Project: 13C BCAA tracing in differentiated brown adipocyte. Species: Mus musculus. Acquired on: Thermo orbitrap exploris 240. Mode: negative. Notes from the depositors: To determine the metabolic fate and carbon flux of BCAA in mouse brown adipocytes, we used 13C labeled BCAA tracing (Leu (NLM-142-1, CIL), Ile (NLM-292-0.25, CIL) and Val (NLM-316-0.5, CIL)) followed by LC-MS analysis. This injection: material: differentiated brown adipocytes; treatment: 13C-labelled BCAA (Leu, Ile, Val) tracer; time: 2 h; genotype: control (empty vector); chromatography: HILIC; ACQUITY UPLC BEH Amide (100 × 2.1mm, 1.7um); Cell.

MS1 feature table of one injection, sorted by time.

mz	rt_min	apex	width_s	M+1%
382.0100	1.69	1.8e5	18	-
188.9620	1.69	1.7e5	8	-
614.8308	1.69	1.7e5	16	-
225.0367	1.69	1.5e5	10	-
202.0545	1.69	1.4e5	6	-
325.0068	1.69	1.4e5	6	-
109.0408	1.69	1.4e5	29	-
296.9942	1.69	1.2e5	18	-
273.9552	1.69	1.2e5	25	-
327.0046	1.69	1.1e5	16	-
188.9311	1.69	1.0e5	13	-
201.0071	1.69	8.4e4	10	-
165.0419	1.69	6.9e4	11	-
271.9488	1.69	6.9e4	7	-
323.0097	1.71	1.8e5	7	-
132.0304	1.71	8.2e4	10	-
354.9993	1.71	8.0e4	6	-
370.9934	1.72	2.3e5	13	-
379.9943	1.72	1.1e5	12	-
356.0095	1.72	1.0e5	4	-
193.0719	1.74	5.6e5	9	-
137.9867	1.74	1.4e5	8	-
169.0273	1.74	1.1e5	7	-
167.9973	1.74	7.9e4	7	-
484.8928	1.74	6.8e4	6	-
198.0173	1.75	8.2e4	8	-
157.0143	1.75	8.1e4	11	-
211.0362	1.76	9.4e4	11	-
352.9573	1.76	9.4e4	9	-
131.0350	1.78	9.4e5	5	-
113.0245	1.78	9.1e5	4	-
125.0608	1.78	7.7e4	14	-
179.0562	1.79	2.3e5	23	-
202.0605	1.79	1.3e5	12	-
254.0519	1.81	7.4e4	8	-
91.0585	1.82	3.0e5	11	-
87.0451	1.83	1.1e5	13	-
306.1561	1.83	9.0e4	14	-
149.0608	1.83	7.7e4	15	-
278.1247	1.85	1.2e5	13	-
149.0456	1.87	6.2e5	10	-
217.0030	1.90	2.3e5	18	-
204.9244	1.90	7.9e4	18	-
298.0783	1.90	7.9e4	17	-
365.0657	1.90	7.6e4	7	-
255.0472	1.92	1.8e5	26	-
143.9915	1.93	2.7e5	14	-
247.0589	1.93	1.5e5	12	-
343.1030	1.93	1.1e5	10	-
99.0087	1.93	1.1e5	5	-
253.0315	1.93	7.6e4	19	-
304.0789	1.94	9.6e5	8	10
359.0776	1.94	3.1e5	9	12
240.0362	1.94	2.8e5	18	-
270.0832	1.96	3.1e5	7	13
116.9725	1.96	2.5e5	13	-
243.0642	1.97	8.9e5	6	7
332.0593	1.97	6.4e5	5	-
279.0569	1.97	3.3e5	6	-
334.0563	1.97	2.4e5	5	-
169.0273	1.97	1.7e5	5	-
257.0798	1.97	1.7e5	5	-
285.0749	1.97	8.9e4	5	-
208.9346	1.97	8.6e4	3	-
251.1137	1.97	8.2e4	7	-
184.0382	1.97	7.9e4	10	-
183.1027	1.98	6.9e5	3	-
134.0472	1.98	4.9e5	5	-
171.1027	1.98	4.7e5	21	-
228.9842	1.98	4.1e5	16	-
310.9023	1.98	3.8e5	20	-
256.9614	1.98	3.7e5	6	-
270.9949	1.98	3.7e5	6	-
292.8916	1.98	1.7e5	11	-
237.0982	1.98	1.3e5	9	-
434.0262	1.98	1.3e5	4	-
249.0981	1.98	1.3e5	7	-
195.0140	1.98	1.2e5	7	-
323.0863	1.98	1.1e5	8	-
316.9823	1.98	1.1e5	8	-
339.0877	1.98	9.3e4	7	-
295.1036	1.98	7.6e4	6	-
379.0269	1.98	7.5e4	3	-
282.1278	1.98	6.8e4	4	-
157.0870	2.00	1.0e6	8	-
196.9944	2.00	9.0e5	15	-
292.9461	2.00	7.0e5	19	-
161.0026	2.00	6.8e5	16	-
293.1761	2.00	6.4e5	18	-
151.0641	2.00	6.2e5	8	-
154.9906	2.00	5.4e5	17	9
174.9548	2.00	5.1e5	16	-
177.0769	2.00	4.8e5	8	-
374.8942	2.00	3.6e5	15	-
233.9244	2.00	3.5e5	18	-
203.0743	2.00	3.5e5	23	-
314.9851	2.00	3.5e5	17	-
309.1194	2.00	3.0e5	10	-
122.9777	2.00	3.0e5	7	-
223.0824	2.00	2.2e5	4	-
